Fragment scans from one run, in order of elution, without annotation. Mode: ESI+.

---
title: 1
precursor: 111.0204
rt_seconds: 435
masses: [79.998, 87.004, 88.015, 96.010, 97.011, 99.014, 100.011, 100.029, 106.016, 108.017]
heights: [20, 96, 22, 96, 29, 37, 15, 21, 100, 18]

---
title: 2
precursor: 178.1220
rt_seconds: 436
masses: [100.980, 101.004, 119.049, 138.905, 152.962, 178.124]
heights: [10, 48, 34, 6, 6, 100]

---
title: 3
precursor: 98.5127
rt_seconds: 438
masses: [79.019, 87.005, 90.950, 96.010]
heights: [30, 100, 19, 57]

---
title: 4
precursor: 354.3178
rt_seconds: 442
masses: [132.988, 194.984, 218.068, 218.858, 292.976, 316.101, 317.065, 331.305, 352.307, 354.316]
heights: [28, 14, 17, 14, 14, 24, 28, 40, 29, 100]

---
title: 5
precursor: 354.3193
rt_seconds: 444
masses: [99.065, 217.089, 251.275, 253.111, 257.127, 331.235, 331.299, 332.310, 349.314, 354.317]
heights: [11, 14, 13, 11, 14, 11, 57, 39, 27, 100]

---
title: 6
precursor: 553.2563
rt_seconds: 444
masses: [184.076, 363.826, 369.330, 370.212, 419.157, 419.195, 424.215, 431.903, 540.938, 553.257]
heights: [11, 9, 12, 9, 7, 7, 9, 8, 9, 100]

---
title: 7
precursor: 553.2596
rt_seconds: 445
masses: [88.039, 171.141, 210.082, 297.942, 331.211, 369.329, 370.199, 527.994, 551.211, 553.260]
heights: [9, 8, 7, 8, 9, 11, 8, 10, 9, 100]

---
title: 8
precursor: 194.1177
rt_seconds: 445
masses: [116.998, 135.045, 149.010, 165.005, 167.068, 170.955, 170.977, 176.972, 190.984, 194.121]
heights: [8, 42, 16, 8, 8, 13, 13, 9, 9, 100]

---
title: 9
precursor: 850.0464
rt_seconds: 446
masses: [288.119, 314.203, 542.246, 654.517, 675.977, 722.011, 761.341, 807.997, 809.002, 850.051]
heights: [9, 9, 10, 11, 18, 8, 9, 100, 11, 45]

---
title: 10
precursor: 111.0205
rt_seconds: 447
masses: [77.999, 80.010, 87.004, 88.020, 96.009, 97.008, 97.029, 99.012, 106.016, 109.023]
heights: [27, 15, 72, 20, 100, 37, 18, 53, 58, 16]

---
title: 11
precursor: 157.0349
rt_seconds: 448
masses: [79.022, 79.919, 91.987, 129.067, 130.065]
heights: [100, 4, 4, 11, 13]

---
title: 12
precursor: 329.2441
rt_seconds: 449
masses: [79.024, 83.084, 131.089, 200.070, 227.201, 228.084, 274.099, 289.073, 314.087, 329.247]
heights: [13, 13, 12, 11, 17, 11, 14, 11, 16, 100]

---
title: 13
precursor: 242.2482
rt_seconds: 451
masses: [84.963, 111.117, 153.153, 162.971, 171.032, 180.982, 181.992, 231.100, 233.143, 242.247]
heights: [24, 8, 10, 17, 8, 41, 11, 8, 13, 100]

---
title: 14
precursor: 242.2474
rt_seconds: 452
masses: [97.102, 99.909, 151.009, 162.971, 165.964, 180.983, 198.057, 198.993, 239.138, 242.246]
heights: [13, 21, 13, 22, 19, 40, 14, 36, 15, 100]

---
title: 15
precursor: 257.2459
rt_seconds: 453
masses: [83.083, 111.080, 137.129, 140.998, 185.115, 189.129, 196.967, 197.974, 206.989, 221.965]
heights: [87, 87, 84, 71, 87, 71, 66, 100, 66, 71]

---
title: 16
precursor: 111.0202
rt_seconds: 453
masses: [87.005, 88.004, 96.011, 97.011, 97.111, 99.016, 100.011, 107.012, 109.020, 109.032]
heights: [100, 54, 56, 40, 22, 75, 30, 45, 32, 22]

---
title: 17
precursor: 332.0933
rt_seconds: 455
masses: [142.001, 159.007, 177.009, 181.089, 195.033, 244.050, 288.994, 314.077, 330.247, 332.096]
heights: [13, 13, 13, 15, 15, 13, 13, 17, 15, 100]

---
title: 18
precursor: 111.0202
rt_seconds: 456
masses: [87.004, 88.007, 96.010, 98.010, 99.013, 100.015, 105.014, 106.014, 109.020, 109.141]
heights: [100, 39, 71, 23, 80, 30, 29, 63, 38, 19]

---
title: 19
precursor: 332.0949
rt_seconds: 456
masses: [152.947, 191.026, 194.985, 242.141, 254.986, 272.995, 273.081, 291.130, 308.193, 314.089]
heights: [42, 29, 32, 31, 40, 45, 33, 34, 45, 100]

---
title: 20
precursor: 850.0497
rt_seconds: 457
masses: [184.072, 233.062, 247.175, 264.172, 355.906, 623.776, 629.899, 785.943, 808.006, 850.047]
heights: [25, 11, 12, 12, 13, 11, 11, 14, 100, 64]

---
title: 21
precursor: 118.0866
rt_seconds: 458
masses: [115.024, 118.087]
heights: [6, 100]

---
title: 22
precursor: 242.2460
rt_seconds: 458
masses: [83.085, 110.103, 125.029, 160.924, 180.980, 198.981, 201.084, 213.976, 217.955, 242.248]
heights: [6, 10, 6, 5, 10, 9, 7, 7, 12, 100]

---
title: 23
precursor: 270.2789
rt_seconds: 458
masses: [109.101, 121.106, 162.969, 163.147, 192.939, 219.029, 233.037, 246.136, 248.968, 270.277]
heights: [12, 10, 8, 9, 8, 9, 15, 11, 13, 100]

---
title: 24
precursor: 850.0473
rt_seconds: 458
masses: [245.939, 462.984, 535.059, 543.973, 655.976, 791.462, 807.943, 808.002, 809.014, 850.046]
heights: [15, 10, 11, 10, 11, 10, 29, 100, 27, 42]

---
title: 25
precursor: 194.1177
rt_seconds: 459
masses: [116.971, 135.045, 135.104, 170.966, 172.961, 189.981, 194.120]
heights: [3, 42, 8, 7, 8, 6, 100]

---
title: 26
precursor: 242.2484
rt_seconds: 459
masses: [109.102, 126.135, 138.985, 163.147, 164.977, 180.983, 183.082, 198.993, 219.016, 242.248]
heights: [9, 8, 6, 7, 10, 20, 7, 4, 8, 100]

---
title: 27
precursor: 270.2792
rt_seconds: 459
masses: [107.056, 129.086, 137.046, 191.952, 210.900, 223.149, 223.271, 251.202, 253.115, 270.280]
heights: [7, 6, 5, 7, 5, 5, 7, 5, 6, 100]

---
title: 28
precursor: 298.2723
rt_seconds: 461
masses: [83.086, 239.236, 240.237, 257.247, 258.251, 275.257, 276.265, 296.253]
heights: [5, 45, 5, 100, 16, 35, 10, 4]

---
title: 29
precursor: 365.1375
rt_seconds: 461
masses: [159.118, 188.924, 202.067, 209.009, 217.040, 237.098, 325.961, 362.842, 363.175, 365.137]
heights: [20, 11, 15, 11, 16, 12, 18, 15, 17, 100]

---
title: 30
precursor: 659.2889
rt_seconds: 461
masses: [96.087, 117.961, 184.083, 339.284, 359.107, 517.825, 530.863, 571.599, 639.328, 659.290]
heights: [2, 2, 3, 3, 3, 3, 2, 3, 3, 100]

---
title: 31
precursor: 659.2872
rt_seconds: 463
masses: [235.118, 329.240, 331.216, 369.033, 414.349, 422.376, 519.296, 639.310, 657.378, 659.287]
heights: [4, 4, 6, 4, 4, 4, 4, 5, 4, 100]

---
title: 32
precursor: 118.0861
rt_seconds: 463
masses: [116.973, 116.993, 117.963, 118.087, 118.121]
heights: [9, 6, 5, 100, 5]

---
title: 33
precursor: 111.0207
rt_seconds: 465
masses: [87.008, 88.004, 96.009, 97.011, 98.016, 99.953, 100.019, 106.016, 109.021, 109.038]
heights: [83, 61, 100, 54, 31, 23, 29, 68, 36, 29]

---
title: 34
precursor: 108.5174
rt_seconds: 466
masses: [87.003, 96.010, 97.027, 98.015]
heights: [61, 30, 35, 100]

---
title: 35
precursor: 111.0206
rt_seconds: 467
masses: [82.992, 87.004, 87.069, 88.027, 96.009, 97.012, 99.015, 100.014, 106.014, 109.019]
heights: [16, 100, 8, 14, 66, 34, 30, 44, 48, 14]

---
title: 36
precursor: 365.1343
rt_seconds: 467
masses: [118.973, 169.011, 195.174, 284.037, 286.935, 305.102, 315.088, 323.100, 325.000, 365.135]
heights: [11, 12, 12, 9, 10, 9, 12, 10, 13, 100]

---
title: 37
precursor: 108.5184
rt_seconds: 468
masses: [77.999, 86.007, 87.004, 95.012, 96.006, 98.014, 99.001, 99.948]
heights: [31, 30, 58, 39, 32, 100, 16, 20]

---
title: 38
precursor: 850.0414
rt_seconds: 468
masses: [230.922, 489.737, 593.008, 728.410, 807.704, 807.999, 809.002, 819.205, 846.805, 850.050]
heights: [11, 11, 11, 11, 11, 100, 39, 12, 12, 21]

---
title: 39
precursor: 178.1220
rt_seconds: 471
masses: [81.074, 91.053, 99.117, 101.001, 119.045, 134.956, 143.973, 147.090, 172.051, 178.124]
heights: [9, 4, 10, 22, 6, 6, 8, 9, 6, 100]

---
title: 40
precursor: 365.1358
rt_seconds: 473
masses: [151.092, 159.907, 204.090, 242.906, 244.098, 278.898, 284.988, 287.104, 298.898, 365.135]
heights: [8, 8, 9, 8, 12, 10, 8, 10, 12, 100]

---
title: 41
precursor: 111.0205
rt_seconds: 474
masses: [87.004, 89.005, 90.006, 96.011, 96.065, 97.010, 98.009, 99.013, 106.015, 109.017]
heights: [75, 15, 10, 100, 6, 37, 32, 33, 46, 13]

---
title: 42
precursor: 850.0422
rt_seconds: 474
masses: [175.990, 236.990, 360.946, 451.955, 655.966, 675.996, 807.996, 808.247, 808.993, 850.041]
heights: [21, 17, 17, 21, 18, 23, 100, 18, 44, 24]

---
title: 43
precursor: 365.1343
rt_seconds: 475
masses: [80.946, 152.054, 245.108, 293.119, 324.898, 339.214, 344.671, 363.180, 363.349, 365.135]
heights: [11, 6, 9, 8, 9, 9, 10, 9, 13, 100]

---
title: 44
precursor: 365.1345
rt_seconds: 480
masses: [93.071, 198.130, 229.001, 251.042, 339.227, 340.230, 342.221, 363.181, 363.300, 365.135]
heights: [10, 10, 10, 8, 22, 13, 8, 9, 9, 100]

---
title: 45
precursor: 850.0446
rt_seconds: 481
masses: [152.107, 359.935, 653.229, 675.982, 748.850, 763.990, 807.940, 807.999, 809.005, 850.051]
heights: [11, 12, 12, 13, 9, 11, 12, 100, 18, 53]

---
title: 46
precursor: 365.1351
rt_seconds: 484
masses: [101.076, 198.121, 203.087, 219.099, 298.950, 328.877, 339.218, 358.265, 363.278, 365.135]
heights: [15, 10, 10, 11, 10, 10, 16, 13, 12, 100]

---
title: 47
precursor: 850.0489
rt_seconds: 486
masses: [184.074, 299.260, 547.086, 620.854, 675.982, 776.362, 808.000, 809.021, 846.591, 850.040]
heights: [25, 9, 10, 9, 11, 9, 100, 16, 11, 76]

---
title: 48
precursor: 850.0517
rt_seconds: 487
masses: [204.092, 313.272, 399.230, 431.951, 675.981, 695.972, 751.089, 808.003, 809.002, 850.047]
heights: [10, 7, 10, 6, 8, 7, 7, 100, 11, 31]

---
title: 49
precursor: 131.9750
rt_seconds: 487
masses: [97.013, 100.018, 106.015, 107.010, 108.014, 109.017, 111.019, 111.952, 120.027, 121.021]
heights: [68, 40, 43, 42, 34, 51, 47, 29, 100, 71]

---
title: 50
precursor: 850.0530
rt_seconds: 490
masses: [184.070, 215.972, 245.941, 415.257, 543.980, 563.258, 758.267, 807.999, 809.008, 850.053]
heights: [16, 14, 15, 12, 15, 14, 14, 100, 18, 38]

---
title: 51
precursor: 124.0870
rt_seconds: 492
masses: [97.075, 98.019, 113.968, 116.972, 124.088]
heights: [13, 12, 13, 10, 100]

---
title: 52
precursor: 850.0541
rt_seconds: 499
masses: [245.934, 299.255, 431.942, 523.964, 538.201, 781.383, 808.001, 809.005, 816.436, 850.045]
heights: [15, 10, 16, 16, 10, 16, 100, 16, 11, 29]

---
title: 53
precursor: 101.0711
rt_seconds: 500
masses: [79.014, 84.081, 87.953, 88.024, 88.073, 88.999, 97.028, 98.008, 101.072]
heights: [6, 6, 6, 27, 4, 7, 24, 14, 100]

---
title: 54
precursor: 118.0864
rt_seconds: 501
masses: [76.935, 106.016, 113.021, 118.087]
heights: [2, 3, 4, 100]

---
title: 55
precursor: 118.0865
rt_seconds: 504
masses: [98.013, 118.085]
heights: [9, 100]

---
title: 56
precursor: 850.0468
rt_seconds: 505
masses: [262.278, 299.925, 656.007, 676.000, 693.978, 705.528, 808.003, 808.995, 846.956, 850.043]
heights: [7, 7, 7, 14, 13, 7, 100, 20, 7, 12]

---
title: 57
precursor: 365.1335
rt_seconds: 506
masses: [99.118, 135.104, 137.132, 149.020, 161.016, 163.140, 185.977, 283.125, 297.144, 365.138]
heights: [11, 10, 10, 23, 12, 9, 13, 10, 10, 100]

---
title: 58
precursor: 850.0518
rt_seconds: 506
masses: [339.985, 563.973, 564.002, 675.986, 753.367, 807.697, 808.004, 808.993, 846.386, 850.044]
heights: [11, 14, 12, 15, 11, 11, 100, 29, 10, 60]

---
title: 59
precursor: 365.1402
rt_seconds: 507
masses: [99.118, 149.021, 161.108, 166.176, 182.846, 197.090, 224.051, 226.948, 229.029, 365.139]
heights: [39, 50, 11, 13, 11, 11, 12, 11, 17, 100]

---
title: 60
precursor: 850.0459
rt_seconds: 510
masses: [232.009, 268.978, 431.950, 466.290, 655.959, 675.971, 803.100, 808.000, 809.006, 850.049]
heights: [8, 9, 10, 8, 9, 13, 9, 100, 26, 58]

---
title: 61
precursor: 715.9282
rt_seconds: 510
masses: [96.043, 186.078, 187.061, 204.086, 252.275, 264.270, 282.282, 504.523, 520.515, 714.403]
heights: [24, 38, 19, 100, 21, 43, 23, 18, 34, 20]

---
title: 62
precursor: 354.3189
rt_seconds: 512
masses: [99.061, 125.133, 127.099, 253.298, 313.295, 314.289, 331.302, 332.306, 349.316, 354.319]
heights: [17, 13, 13, 11, 18, 12, 79, 31, 31, 100]

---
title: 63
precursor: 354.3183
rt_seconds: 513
masses: [77.005, 132.989, 135.084, 136.116, 313.286, 331.305, 332.289, 332.310, 336.117, 354.318]
heights: [20, 20, 13, 13, 15, 90, 16, 14, 13, 100]

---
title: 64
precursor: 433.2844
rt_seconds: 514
masses: [172.990, 216.132, 228.134, 231.148, 232.159, 350.209, 375.204, 377.221, 431.374, 433.287]
heights: [12, 19, 13, 19, 12, 15, 15, 20, 16, 100]

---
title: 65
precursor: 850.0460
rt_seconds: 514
masses: [184.067, 336.068, 371.214, 433.216, 469.353, 621.907, 636.708, 808.001, 809.001, 850.047]
heights: [10, 6, 6, 6, 5, 5, 5, 100, 15, 19]

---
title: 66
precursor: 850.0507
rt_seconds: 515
masses: [173.124, 317.943, 482.016, 528.855, 597.938, 771.713, 808.008, 808.072, 809.003, 850.060]
heights: [10, 8, 8, 9, 8, 8, 100, 8, 26, 17]

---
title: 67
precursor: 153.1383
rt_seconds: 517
masses: [92.973, 117.018, 130.033, 153.140]
heights: [5, 10, 13, 100]

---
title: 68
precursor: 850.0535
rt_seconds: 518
masses: [184.068, 185.947, 510.333, 671.465, 807.916, 808.000, 808.997, 847.579, 848.523, 850.045]
heights: [21, 8, 9, 8, 9, 100, 20, 9, 7, 51]

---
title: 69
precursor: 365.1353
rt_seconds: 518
masses: [126.043, 149.022, 158.964, 173.131, 199.148, 247.133, 265.144, 304.933, 363.253, 365.133]
heights: [14, 10, 15, 13, 12, 11, 10, 10, 36, 100]

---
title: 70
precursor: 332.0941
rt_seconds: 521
masses: [85.025, 162.908, 200.894, 228.082, 267.898, 314.088, 314.123, 316.102, 330.210, 332.094]
heights: [7, 9, 9, 14, 9, 14, 9, 8, 8, 100]

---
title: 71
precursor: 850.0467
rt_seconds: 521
masses: [175.993, 184.072, 341.283, 341.850, 523.961, 630.045, 655.976, 675.984, 808.003, 809.000]
heights: [11, 45, 9, 10, 12, 9, 20, 20, 100, 10]

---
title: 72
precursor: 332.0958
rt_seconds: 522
masses: [112.011, 131.090, 171.012, 198.902, 215.108, 242.022, 307.217, 314.085, 330.214, 332.093]
heights: [8, 13, 10, 11, 9, 8, 13, 26, 11, 100]

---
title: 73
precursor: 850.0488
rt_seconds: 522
masses: [99.043, 101.001, 184.888, 363.181, 509.234, 543.946, 675.969, 808.004, 809.007, 850.053]
heights: [10, 8, 14, 11, 10, 9, 11, 100, 14, 37]

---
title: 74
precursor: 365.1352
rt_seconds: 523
masses: [95.087, 99.118, 107.967, 138.054, 139.024, 145.101, 205.061, 316.857, 363.257, 365.136]
heights: [12, 28, 12, 12, 13, 12, 12, 15, 14, 100]

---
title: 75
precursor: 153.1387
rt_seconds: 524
masses: [112.008, 153.139]
heights: [21, 100]

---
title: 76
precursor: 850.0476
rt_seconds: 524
masses: [299.928, 563.968, 675.957, 786.877, 800.957, 807.800, 808.004, 808.992, 819.548, 850.057]
heights: [13, 15, 23, 18, 13, 14, 100, 21, 16, 52]

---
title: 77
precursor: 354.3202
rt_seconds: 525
masses: [75.025, 77.006, 239.960, 251.274, 314.298, 331.302, 332.304, 334.109, 349.312, 354.320]
heights: [19, 12, 9, 11, 13, 80, 12, 12, 10, 100]

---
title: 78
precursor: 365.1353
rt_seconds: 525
masses: [168.073, 194.977, 233.075, 245.108, 280.063, 280.907, 308.163, 363.283, 363.339, 365.135]
heights: [12, 10, 9, 9, 8, 9, 8, 15, 9, 100]

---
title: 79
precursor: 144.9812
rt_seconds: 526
masses: [85.039, 103.052, 117.958, 117.978, 121.966, 124.019, 129.969, 144.982]
heights: [22, 7, 22, 32, 76, 12, 5, 100]

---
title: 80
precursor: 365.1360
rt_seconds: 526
masses: [79.020, 80.947, 90.974, 149.029, 226.960, 234.847, 294.946, 307.226, 321.152, 365.138]
heights: [11, 9, 12, 21, 9, 12, 10, 9, 10, 100]

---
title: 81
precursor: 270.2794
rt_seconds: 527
masses: [128.946, 134.017, 136.080, 168.990, 209.109, 209.205, 237.214, 270.280]
heights: [12, 10, 5, 10, 6, 14, 8, 100]

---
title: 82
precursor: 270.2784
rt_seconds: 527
masses: [96.068, 117.963, 132.988, 134.999, 182.995, 184.889, 193.071, 237.845, 270.277]
heights: [7, 7, 10, 8, 8, 9, 6, 5, 100]

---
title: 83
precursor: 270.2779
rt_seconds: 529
masses: [165.054, 208.907, 213.938, 251.194, 270.280]
heights: [9, 5, 4, 8, 100]

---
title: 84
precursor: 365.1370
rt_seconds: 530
masses: [107.969, 149.024, 174.004, 195.096, 271.317, 281.203, 303.980, 304.942, 343.876, 365.139]
heights: [14, 9, 10, 11, 9, 11, 9, 23, 13, 100]

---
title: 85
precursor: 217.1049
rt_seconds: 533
masses: [80.949, 153.938, 162.074, 174.971, 194.871, 200.118, 206.117, 206.846, 212.872, 217.108]
heights: [9, 9, 7, 6, 6, 8, 11, 9, 11, 100]

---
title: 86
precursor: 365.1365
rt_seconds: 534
masses: [210.124, 220.907, 224.112, 244.103, 246.976, 268.268, 298.876, 320.955, 363.250, 365.139]
heights: [11, 15, 13, 10, 14, 13, 10, 14, 11, 100]

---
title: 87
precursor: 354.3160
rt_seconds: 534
masses: [117.075, 131.089, 133.998, 140.063, 161.107, 313.294, 331.308, 332.304, 349.311, 354.320]
heights: [12, 15, 7, 6, 6, 23, 46, 13, 21, 100]

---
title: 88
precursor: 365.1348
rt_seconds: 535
masses: [135.009, 149.029, 152.117, 168.064, 172.962, 178.889, 226.946, 261.117, 363.276, 365.132]
heights: [10, 27, 10, 13, 10, 14, 11, 12, 15, 100]

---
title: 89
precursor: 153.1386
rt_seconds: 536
masses: [106.017, 110.070, 133.976, 153.138]
heights: [14, 10, 8, 100]

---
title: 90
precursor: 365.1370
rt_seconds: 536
masses: [77.002, 82.943, 151.031, 196.109, 217.072, 244.147, 285.283, 343.211, 348.180, 365.134]
heights: [9, 10, 10, 9, 13, 15, 9, 15, 13, 100]

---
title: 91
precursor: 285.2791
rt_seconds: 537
masses: [79.021, 83.086, 85.104, 117.092, 121.107, 224.203, 227.227, 261.891, 281.906, 285.280]
heights: [8, 7, 7, 7, 9, 7, 7, 9, 7, 100]

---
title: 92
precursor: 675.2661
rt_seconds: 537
masses: [125.003, 184.077, 295.190, 320.033, 407.142, 463.164, 632.785, 672.416, 673.469, 675.262]
heights: [5, 9, 4, 4, 11, 3, 5, 8, 4, 100]

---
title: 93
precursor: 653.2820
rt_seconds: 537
masses: [147.118, 184.071, 329.098, 352.997, 410.066, 541.156, 597.223, 598.222, 650.436, 653.282]
heights: [10, 10, 9, 12, 6, 15, 26, 19, 8, 100]

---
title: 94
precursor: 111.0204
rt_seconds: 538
masses: [87.004, 88.005, 97.010, 98.009, 99.015, 100.010, 105.999, 106.014, 107.011, 109.018]
heights: [27, 34, 100, 26, 19, 24, 30, 78, 25, 21]

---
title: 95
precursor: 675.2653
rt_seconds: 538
masses: [177.121, 184.073, 313.270, 407.145, 408.138, 408.302, 477.790, 635.949, 655.284, 675.264]
heights: [6, 22, 4, 27, 5, 4, 7, 4, 4, 100]

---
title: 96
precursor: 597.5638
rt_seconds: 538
masses: [104.108, 133.084, 149.099, 254.050, 345.273, 544.338, 591.724, 594.442, 595.475, 597.566]
heights: [4, 4, 4, 3, 6, 3, 4, 12, 4, 100]

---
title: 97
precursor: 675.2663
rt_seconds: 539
masses: [125.003, 184.073, 314.752, 407.138, 593.407, 675.266]
heights: [6, 100, 5, 6, 6, 58]

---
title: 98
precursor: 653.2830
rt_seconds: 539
masses: [80.950, 184.072, 353.002, 411.979, 541.154, 597.217, 598.221, 599.229, 651.413, 653.282]
heights: [10, 17, 16, 7, 21, 24, 7, 8, 9, 100]

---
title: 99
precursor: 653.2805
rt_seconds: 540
masses: [184.069, 282.878, 327.696, 402.849, 406.242, 502.197, 556.653, 597.218, 598.232, 653.286]
heights: [11, 8, 8, 8, 8, 11, 10, 14, 8, 100]

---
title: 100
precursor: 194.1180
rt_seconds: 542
masses: [135.045, 150.104, 153.924, 186.990, 194.119]
heights: [25, 10, 10, 10, 100]

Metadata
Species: Mus musculus
MS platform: Bruker impact HD (Q-TOF)
Study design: Untargeted metabolomics of maternal and fetal samples from mice at embryonic day 15.5 in a maternal immune stimulation (MIA) pregnancy model.
Time: embryonic day 15.5
Study: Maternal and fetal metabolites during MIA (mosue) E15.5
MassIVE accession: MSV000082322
